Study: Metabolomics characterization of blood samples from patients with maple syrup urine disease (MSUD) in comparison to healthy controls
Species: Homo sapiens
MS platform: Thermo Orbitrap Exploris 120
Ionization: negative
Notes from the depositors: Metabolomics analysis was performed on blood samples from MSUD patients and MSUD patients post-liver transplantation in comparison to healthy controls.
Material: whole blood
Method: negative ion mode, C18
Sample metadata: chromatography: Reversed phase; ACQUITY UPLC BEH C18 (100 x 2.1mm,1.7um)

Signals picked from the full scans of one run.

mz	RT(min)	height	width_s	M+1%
253.254	6.49	9.4e5	3	-
357.218	6.49	6.8e5	2	-
239.760	6.49	5.3e5	14	-
460.647	6.49	3.9e5	11	-
390.268	6.49	3.8e5	7	-
723.521	6.49	3.8e5	4	-
165.836	6.49	3.3e5	16	-
87.002	6.50	1.8e6	51	-
283.110	6.50	1.2e6	8	-
416.074	6.50	8.7e5	3	-
418.071	6.50	8.2e5	3	-
344.730	6.50	5.5e5	12	-
146.971	6.50	4.5e5	10	-
324.762	6.50	3.2e5	12	-
211.830	6.50	3.0e5	14	-
258.901	6.50	3.0e5	4	-
96.968	6.50	2.9e5	6	-
113.925	6.51	3.9e6	10	-
160.973	6.51	3.9e6	15	-
219.891	6.51	3.0e6	7	-
221.888	6.51	2.9e6	7	-
489.277	6.51	2.6e6	8	45
381.174	6.51	1.8e6	2	-
400.147	6.51	1.8e6	3	-
159.011	6.51	1.4e6	12	-
177.844	6.51	1.4e6	6	-
98.938	6.51	1.3e6	9	-
223.885	6.51	1.1e6	5	-
446.084	6.51	7.9e5	4	-
788.544	6.51	7.2e5	6	48
197.818	6.51	7.0e5	10	-
402.145	6.51	6.3e5	3	-
134.899	6.51	6.1e5	3	-
195.821	6.51	4.3e5	5	-
206.789	6.51	4.1e5	8	-
387.723	6.51	3.3e5	6	-
218.874	6.51	3.2e5	12	-
159.978	6.52	3.3e6	14	-
442.089	6.52	2.4e6	3	21
268.801	6.52	1.9e6	14	-
393.277	6.52	1.2e6	3	-
130.928	6.52	1.1e6	14	-
600.323	6.52	1.1e6	7	-
235.864	6.52	8.9e5	11	-
778.516	6.52	8.9e5	6	65
134.888	6.52	6.4e5	4	-
255.233	6.52	5.3e5	3	-
86.006	6.52	4.7e5	10	-
115.915	6.52	3.9e5	5	-
394.774	6.52	3.7e5	8	-
458.650	6.52	3.6e5	12	-
215.868	6.52	3.3e5	14	-
180.841	6.52	3.0e5	10	-
303.097	6.52	2.9e5	5	-
129.975	6.53	2.8e6	7	-
281.248	6.53	1.9e6	3	-
852.575	6.53	9.4e5	5	64
752.499	6.53	8.5e5	4	44
136.898	6.53	8.0e5	11	-
760.513	6.53	5.0e5	7	-
228.813	6.53	4.9e5	12	-
136.921	6.53	4.1e5	10	-
278.830	6.53	3.8e5	12	-
702.507	6.53	3.5e5	3	-
170.854	6.53	3.2e5	10	-
132.867	6.53	2.8e6	11	-
117.918	6.53	2.7e6	18	-
115.897	6.53	1.4e6	12	-
286.772	6.53	9.9e5	13	-
817.534	6.53	7.3e5	5	-
869.565	6.53	5.9e5	6	-
762.528	6.53	5.3e5	3	-
313.275	6.53	4.2e5	2	-
358.707	6.53	3.7e5	12	-
158.939	6.54	1.2e6	12	-
266.804	6.54	1.2e6	13	-
300.749	6.54	7.6e5	9	-
369.752	6.54	7.4e5	10	-
243.755	6.54	5.7e5	13	-
427.710	6.54	4.4e5	8	-
92.944	6.54	4.2e5	9	-
476.621	6.54	3.3e5	9	-
429.707	6.54	3.2e5	6	-
396.771	6.54	3.1e5	9	-
599.319	6.55	3.8e6	7	-
129.975	6.55	3.1e6	3	-
842.547	6.55	1.3e6	5	-
134.896	6.55	1.3e6	3	-
309.797	6.55	9.9e5	10	-
226.816	6.55	8.1e5	11	-
322.838	6.55	6.3e5	6	-
165.055	6.55	4.7e5	18	-
385.726	6.55	4.4e5	9	-
816.531	6.56	1.6e6	5	-
311.794	6.56	1.4e6	11	-
843.550	6.56	1.2e6	4	71
293.823	6.56	1.2e6	10	-
826.560	6.56	8.6e5	5	61
313.791	6.56	7.7e5	11	-
272.795	6.56	6.2e5	11	-
288.769	6.56	4.6e5	13	-
119.923	6.56	3.9e5	17	-
200.858	6.56	3.8e5	3	-
153.905	6.56	3.4e5	9	-
805.531	6.56	3.4e5	9	-
165.939	6.56	3.3e5	7	-
303.093	6.56	3.0e5	7	-
321.814	6.56	3.0e5	6	-
355.775	6.56	2.9e5	9	-
804.532	6.56	2.9e5	3	-
270.798	6.57	1.3e6	13	-
327.290	6.57	7.1e5	2	-
353.306	6.57	6.3e5	2	-
353.778	6.57	5.8e5	5	-
262.883	6.57	5.4e5	8	-
193.879	6.57	4.6e5	7	-
325.770	6.57	4.4e5	9	-
371.749	6.57	3.9e5	12	-
351.781	6.57	3.7e5	3	-
224.827	6.57	3.1e5	3	-
282.778	6.57	9.4e5	13	-
508.340	6.57	6.2e5	3	-
326.759	6.57	5.9e5	10	-
568.361	6.57	4.3e5	3	-
119.971	6.57	3.9e5	6	-
319.817	6.57	3.6e5	10	-
558.333	6.58	6.1e5	3	-
146.958	6.58	4.9e5	2	-
277.122	6.58	3.6e5	4	-
104.953	6.59	3.2e6	42	-
764.555	6.61	1.4e6	7	-
820.553	6.61	1.1e6	10	-
860.518	6.61	4.6e5	8	74
795.494	6.61	3.3e5	5	-
797.493	6.61	2.9e5	8	-
129.975	6.61	3.0e6	4	-
747.565	6.61	2.5e6	7	47
473.282	6.61	2.5e6	7	29
850.489	6.61	9.1e5	5	-
327.290	6.61	6.8e5	3	-
852.489	6.61	6.7e5	8	-
866.463	6.61	3.0e5	5	-
742.538	6.62	1.8e6	7	59
687.544	6.62	1.7e6	7	41
116.034	6.62	4.5e5	7	-
479.223	6.62	3.7e5	3	-
199.815	6.62	3.0e5	9	-
765.558	6.63	5.8e5	7	31
218.103	6.63	3.5e5	19	-
879.509	6.63	3.3e5	4	-
868.463	6.63	3.2e5	4	-
446.102	6.64	6.5e5	3	-
402.163	6.64	4.3e5	3	-
153.833	6.64	3.3e5	7	-
374.221	6.64	3.6e6	10	-
401.240	6.64	1.4e6	15	22
376.218	6.64	1.3e6	8	21
444.105	6.64	6.7e5	2	-
877.508	6.64	5.5e5	5	-
197.796	6.64	5.4e5	2	-
158.967	6.64	4.6e5	8	-
515.327	6.65	5.4e5	10	-
146.958	6.65	3.7e5	2	-
819.550	6.65	2.1e6	10	-
487.305	6.65	2.0e6	10	-
489.302	6.65	6.0e5	10	28
851.492	6.65	5.9e5	11	-
796.540	6.65	3.3e5	10	-
776.544	6.66	3.8e6	10	40
767.518	6.66	2.9e6	10	-
375.225	6.66	6.8e5	10	-
192.066	6.67	4.5e5	8	-
716.523	6.68	1.5e6	10	41
261.137	6.68	4.4e5	13	-
611.311	6.68	4.1e5	14	54
768.514	6.69	2.2e6	9	51
778.551	6.69	4.7e5	10	-
818.547	6.69	9.7e5	10	-
828.575	6.69	6.4e5	9	62
741.503	6.70	4.3e5	5	-
834.503	6.70	4.3e5	10	-
742.500	6.70	3.6e5	7	51
222.085	6.70	3.5e5	13	-
824.474	6.70	6.5e5	8	-
750.528	6.70	5.5e5	11	57
826.472	6.70	4.0e5	8	-
197.797	6.70	4.0e5	14	-
488.308	6.71	5.9e5	8	-
119.034	6.71	3.4e5	47	-
144.066	6.71	3.1e5	42	-
878.510	6.71	3.0e5	14	-
514.323	6.72	1.7e6	9	-
165.018	6.72	7.4e5	38	-
199.019	6.72	4.8e5	24	-
165.978	6.72	4.2e5	11	-
195.800	6.72	3.1e5	12	-
243.123	6.72	3.0e5	21	-
190.054	6.73	4.8e5	10	-
202.108	6.73	4.2e5	6	-
145.050	6.73	3.7e5	34	-
218.965	6.73	3.7e5	30	-
131.034	6.73	3.6e5	16	-
217.108	6.73	3.1e5	8	-
134.864	6.73	2.3e6	45	-
132.899	6.73	2.2e6	6	-
845.565	6.73	4.4e5	12	-
125.000	6.73	3.2e5	3	-
329.233	6.73	3.1e5	9	-
740.499	6.74	8.5e5	10	-
303.145	6.74	4.0e5	9	-
199.815	6.74	3.1e5	5	-
173.081	6.74	3.0e5	38	-
221.081	6.75	2.6e6	13	-
158.982	6.75	5.8e5	11	-
853.491	6.75	3.8e5	12	-
146.958	6.76	4.8e5	6	-
885.548	6.76	4.4e5	23	-
129.975	6.77	3.8e6	7	-
180.972	6.77	3.7e5	7	-
498.227	6.77	2.9e5	15	-
311.974	6.77	3.6e5	6	-
104.953	6.79	3.9e6	8	-
122.893	6.79	6.1e5	23	-
129.018	6.79	3.2e5	56	-
119.923	6.80	4.1e5	5	-
173.118	6.81	3.0e5	10	-
136.862	6.82	1.2e6	56	-
158.967	6.82	6.5e5	10	-
113.988	6.82	2.9e5	25	-
400.147	6.82	2.9e5	17	-
119.969	6.83	5.6e5	14	-
134.896	6.84	9.5e5	6	-
197.817	6.84	3.3e5	12	-
179.946	6.84	3.3e5	19	-
686.475	6.84	3.5e5	2	-
465.303	6.86	7.8e5	9	-
94.907	6.86	3.3e5	63	-
157.983	6.86	3.0e5	11	-
132.899	6.87	2.4e6	4	-
115.915	6.88	5.6e5	11	-
138.019	6.88	3.7e5	24	-
762.506	6.89	5.0e5	5	-
119.923	6.89	4.8e5	10	-
158.939	6.90	1.3e6	11	-
197.022	6.90	1.2e6	55	-
158.967	6.90	6.9e5	12	-
378.800	6.90	4.2e5	27	-
132.894	6.90	3.0e5	39	-
341.179	6.91	3.5e5	22	-
179.840	6.92	3.4e6	29	-
146.961	6.92	2.6e6	3	-
128.959	6.92	1.8e6	8	-
721.500	6.92	9.1e5	3	-
118.923	6.92	8.0e5	15	-
329.854	6.92	3.2e5	9	-
498.227	6.92	3.0e5	7	-
101.933	6.93	2.4e6	39	-
720.496	6.93	1.2e6	3	-
262.883	6.93	9.0e5	28	-
145.923	6.93	8.4e5	36	-
131.915	6.93	7.1e5	34	-
126.030	6.93	6.3e5	48	-
734.533	6.93	4.0e5	2	-
180.972	6.93	3.2e5	18	-
197.818	6.94	3.9e5	8	-
116.905	6.94	3.4e5	33	-
179.892	6.95	7.3e5	8	-
220.898	6.95	5.4e5	29	-
101.923	6.95	3.5e5	32	-
146.961	6.96	2.5e6	3	-
764.522	6.96	4.2e5	5	-
197.963	6.96	3.2e5	6	-
158.982	6.97	7.8e5	10	-
115.924	6.97	6.5e5	13	-
134.899	6.97	4.2e5	15	-
90.987	6.97	4.1e5	34	-
765.526	6.97	3.3e5	3	-
134.927	6.97	3.1e5	16	-
132.867	6.98	3.3e6	29	-
746.512	6.98	2.1e6	3	54
117.935	6.98	1.6e6	37	-
177.949	6.98	9.2e5	25	-
305.876	6.99	3.7e5	25	-
819.514	6.99	3.0e5	9	-
218.965	6.99	2.9e5	8	-
173.925	7.00	3.4e5	30	-
133.923	7.00	2.0e6	9	-
92.911	7.00	4.9e5	19	-
119.907	7.00	3.3e5	24	-
481.748	7.00	2.9e5	6	-
115.942	7.01	1.0e6	9	-
119.970	7.01	6.1e5	12	-
107.993	7.02	8.0e5	4	-
187.978	7.02	4.7e5	18	-
286.861	7.02	3.0e5	14	-
414.742	7.03	3.6e5	16	-
213.889	7.03	3.5e5	11	-
714.507	7.04	8.7e5	5	47
118.926	7.04	7.9e5	36	-
324.835	7.04	4.4e5	28	-
98.948	7.04	3.3e5	27	-
99.019	7.04	3.4e5	32	-
688.491	7.05	5.5e5	3	49
178.814	7.05	3.2e5	27	-
199.815	7.05	3.0e5	4	-
115.914	7.06	4.4e5	6	-
740.522	7.06	3.2e5	3	-
349.857	7.07	3.7e5	21	-
231.931	7.07	3.7e5	16	-
806.545	7.07	3.3e5	10	-
748.528	7.07	1.1e6	6	66
226.962	7.07	3.1e5	18	-
258.901	7.08	1.2e6	12	-
158.967	7.08	7.0e5	4	-
132.899	7.09	3.1e6	15	-
137.891	7.09	2.6e6	21	-
169.863	7.09	1.7e6	8	-
200.858	7.09	1.3e6	10	-
171.860	7.09	1.2e6	20	-
117.924	7.09	8.1e5	38	-
136.898	7.09	4.6e5	6	-
134.900	7.09	4.4e5	8	-
304.743	7.09	3.4e5	15	-
722.512	7.10	2.0e6	4	50
134.896	7.10	1.2e6	16	-
169.833	7.10	8.0e5	23	-
134.923	7.10	7.2e5	20	-
138.889	7.10	6.8e5	24	-
807.488	7.10	3.7e5	3	-
201.858	7.10	3.7e5	8	-
100.952	7.10	3.0e5	18	-
126.921	7.10	6.8e5	43	-
167.836	7.10	6.7e5	11	-
780.468	7.10	3.3e5	6	-
243.953	7.11	2.5e6	30	-
159.013	7.11	1.3e6	28	-
171.831	7.11	4.7e5	20	-
150.889	7.11	4.3e5	22	-
780.530	7.11	3.6e5	15	-
170.943	7.12	6.0e5	13	-
217.901	7.13	3.7e5	28	-
106.040	7.14	5.4e5	4	-
96.921	7.14	3.4e6	49	-
572.480	7.14	7.6e5	3	41
146.971	7.14	6.3e5	6	-
244.953	7.14	3.4e5	22	-
180.841	7.14	3.1e5	11	-
146.972	7.15	8.6e5	31	-
158.982	7.15	7.4e5	16	-
599.499	7.15	5.3e5	3	44
115.925	7.15	5.2e5	17	-
347.860	7.15	5.1e5	8	-
289.902	7.15	4.5e5	28	-
142.928	7.15	3.8e5	27	-
132.867	7.16	2.7e6	11	-
472.700	7.16	4.6e5	13	-
411.736	7.16	4.5e5	9	-
82.985	7.16	3.0e5	46	-
133.923	7.17	1.9e6	11	-
231.943	7.17	8.2e5	23	-
138.874	7.17	7.8e5	29	-
153.870	7.17	3.8e5	3	-
146.999	7.18	1.5e6	8	-
336.816	7.18	1.3e6	30	-
206.921	7.18	6.9e5	31	-
363.834	7.18	6.5e5	22	-
382.794	7.18	3.3e5	26	-
570.646	7.18	3.2e5	7	-
745.500	7.18	3.1e5	5	-
146.933	7.18	1.4e6	3	-
456.726	7.18	5.7e5	19	-
280.854	7.18	5.4e5	26	-
158.967	7.18	5.3e5	4	-
423.790	7.18	4.3e5	9	-
438.755	7.18	3.1e5	20	-
299.814	7.18	3.0e5	28	-
338.812	7.19	1.6e6	28	-
146.958	7.19	8.6e5	11	-
278.829	7.19	6.8e5	12	-
518.605	7.19	4.7e5	15	-
365.831	7.19	4.3e5	23	-
481.748	7.19	4.0e5	8	-
181.899	7.19	3.8e5	33	-
346.844	7.19	3.6e5	8	-
103.039	7.19	3.4e5	7	-
277.874	7.19	3.3e5	36	-
483.671	7.19	3.1e5	7	-
320.841	7.20	1.2e6	27	-
454.729	7.20	6.9e5	25	-
245.893	7.20	6.2e5	20	-
228.902	7.20	5.1e5	17	-
413.733	7.20	4.6e5	13	-
588.617	7.20	4.2e5	16	-
405.819	7.20	3.5e5	5	-
497.722	7.20	3.2e5	12	-
293.823	7.21	2.2e6	26	-
313.791	7.21	1.5e6	29	-
322.839	7.21	1.2e6	25	-
216.934	7.21	1.1e6	33	-
115.942	7.21	9.4e5	6	-
